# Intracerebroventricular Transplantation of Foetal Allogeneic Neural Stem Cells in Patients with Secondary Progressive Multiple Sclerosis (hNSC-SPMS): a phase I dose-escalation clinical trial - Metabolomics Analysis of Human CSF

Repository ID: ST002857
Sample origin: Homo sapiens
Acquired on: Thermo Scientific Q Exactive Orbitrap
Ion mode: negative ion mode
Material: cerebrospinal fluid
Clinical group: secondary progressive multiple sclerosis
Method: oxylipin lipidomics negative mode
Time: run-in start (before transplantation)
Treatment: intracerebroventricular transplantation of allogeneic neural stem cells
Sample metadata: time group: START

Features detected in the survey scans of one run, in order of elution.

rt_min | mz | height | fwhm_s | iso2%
3.28 | 282.9950 | 2.6e4 | 2 | -
3.28 | 405.0275 | 2.4e4 | 2 | -
3.28 | 410.9302 | 2.3e4 | 1 | -
3.28 | 283.0862 | 2.1e4 | 2 | -
3.29 | 287.0446 | 1.3e5 | 3 | -
3.29 | 375.0246 | 1.3e5 | 3 | 16
3.29 | 227.1650 | 1.2e5 | 8 | -
3.29 | 301.0057 | 1.1e5 | 2 | -
3.29 | 199.1335 | 8.5e4 | 97 | -
3.29 | 418.9622 | 7.2e4 | 2 | -
3.29 | 321.0303 | 7.1e4 | 2 | -
3.29 | 227.9859 | 7.0e4 | 2 | -
3.29 | 461.9599 | 6.3e4 | 2 | -
3.29 | 419.9603 | 6.1e4 | 3 | -
3.29 | 245.9966 | 5.0e4 | 2 | -
3.29 | 561.9760 | 4.3e4 | 2 | -
3.29 | 420.9585 | 4.2e4 | 2 | -
3.29 | 397.0035 | 3.7e4 | 2 | -
3.29 | 405.0530 | 3.3e4 | 2 | -
3.29 | 391.0732 | 3.2e4 | 6 | -
3.29 | 222.6790 | 3.2e4 | 3 | -
3.29 | 355.0289 | 2.6e4 | 2 | -
3.29 | 226.0289 | 2.3e4 | 3 | -
3.29 | 210.9550 | 2.3e4 | 2 | -
3.29 | 487.9479 | 2.1e4 | 1 | -
3.29 | 281.9052 | 2.0e4 | 4 | -
3.29 | 423.1926 | 2.0e4 | 16 | -
3.29 | 404.9459 | 3.6e4 | 3 | -
3.29 | 431.1235 | 2.1e4 | 60 | -
3.31 | 421.2445 | 3.1e4 | 3 | -
3.31 | 283.1919 | 2.9e4 | 14 | -
3.31 | 227.2014 | 2.0e4 | 62 | -
3.31 | 261.0986 | 2.8e4 | 8 | -
3.32 | 191.1072 | 2.1e4 | 4 | -
3.33 | 177.0914 | 3.9e4 | 4 | -
3.33 | 285.2073 | 3.3e4 | 11 | -
3.34 | 374.2452 | 2.7e4 | 2 | -
3.34 | 420.2508 | 2.3e4 | 2 | -
3.35 | 243.1602 | 7.5e4 | 5 | -
3.35 | 325.2025 | 2.7e4 | 2 | -
3.36 | 329.2336 | 2.6e5 | 4 | -
3.37 | 118.9255 | 4.8e4 | 3 | -
3.37 | 397.2210 | 2.6e4 | 2 | -
3.38 | 655.1599 | 2.6e5 | 173 | -
3.38 | 353.0132 | 1.5e5 | 4 | -
3.38 | 164.9265 | 1.4e5 | 98 | -
3.38 | 146.9224 | 9.4e4 | 98 | -
3.39 | 338.9844 | 2.9e5 | 6 | -
3.39 | 224.6742 | 1.5e5 | 1 | -
3.39 | 730.1799 | 1.1e5 | 4 | -
3.39 | 505.9803 | 9.0e4 | 6 | -
3.39 | 242.0384 | 2.7e5 | 3 | -
3.39 | 375.0241 | 1.7e5 | 3 | -
3.39 | 357.0141 | 1.5e5 | 3 | -
3.39 | 384.9500 | 1.4e5 | 3 | -
3.39 | 411.2382 | 1.4e5 | 2 | -
3.39 | 382.9493 | 8.0e4 | 5 | -
3.40 | 581.1408 | 3.0e5 | 131 | -
3.40 | 351.0345 | 2.4e5 | 2 | -
3.40 | 150.0078 | 2.3e5 | 4 | -
3.40 | 277.0335 | 2.3e5 | 2 | -
3.40 | 225.3772 | 1.8e5 | 5 | -
3.40 | 203.0595 | 1.7e5 | 8 | -
3.40 | 381.9664 | 1.5e5 | 5 | -
3.40 | 285.0825 | 1.5e5 | 3 | -
3.40 | 593.1223 | 1.4e5 | 7 | -
3.40 | 158.9776 | 1.3e5 | 111 | -
3.40 | 308.0345 | 1.3e5 | 3 | -
3.40 | 222.3178 | 1.2e5 | 3 | -
3.40 | 112.0390 | 9.6e4 | 5 | -
3.40 | 135.0470 | 7.8e4 | 4 | -
3.40 | 221.0483 | 2.2e5 | 3 | -
3.40 | 192.9804 | 1.4e5 | 3 | -
3.40 | 150.9876 | 1.1e5 | 4 | -
3.40 | 101.9323 | 7.6e4 | 4 | -
3.41 | 463.2341 | 2.4e5 | 5 | -
3.41 | 530.0426 | 9.0e4 | 3 | -
3.41 | 224.3778 | 2.4e5 | 5 | -
3.41 | 223.6769 | 2.1e5 | 4 | -
3.41 | 600.0260 | 1.3e5 | 4 | -
3.42 | 114.9327 | 9.0e4 | 2 | -
3.43 | 373.9531 | 2.1e5 | 8 | -
3.43 | 127.0500 | 1.0e5 | 6 | -
3.43 | 242.9425 | 7.7e4 | 2 | -
3.43 | 331.2127 | 7.7e4 | 3 | -
3.43 | 328.9560 | 7.6e4 | 2 | -
3.43 | 192.9280 | 5.7e4 | 14 | -
3.43 | 435.0824 | 5.7e4 | 2 | -
3.43 | 193.9258 | 5.0e4 | 16 | -
3.43 | 510.1194 | 1.6e5 | 118 | -
3.43 | 297.9929 | 9.6e4 | 1 | -
3.43 | 430.0059 | 9.6e4 | 3 | -
3.43 | 149.0709 | 8.6e4 | 4 | -
3.43 | 248.9596 | 7.9e4 | 2 | -
3.43 | 147.9202 | 6.7e4 | 14 | -
3.43 | 138.0548 | 6.1e4 | 6 | -
3.44 | 583.1384 | 9.5e4 | 22 | -
3.44 | 482.0019 | 6.1e4 | 2 | -
3.44 | 241.4473 | 5.7e4 | 3 | -
3.44 | 223.6814 | 1.0e5 | 2 | -
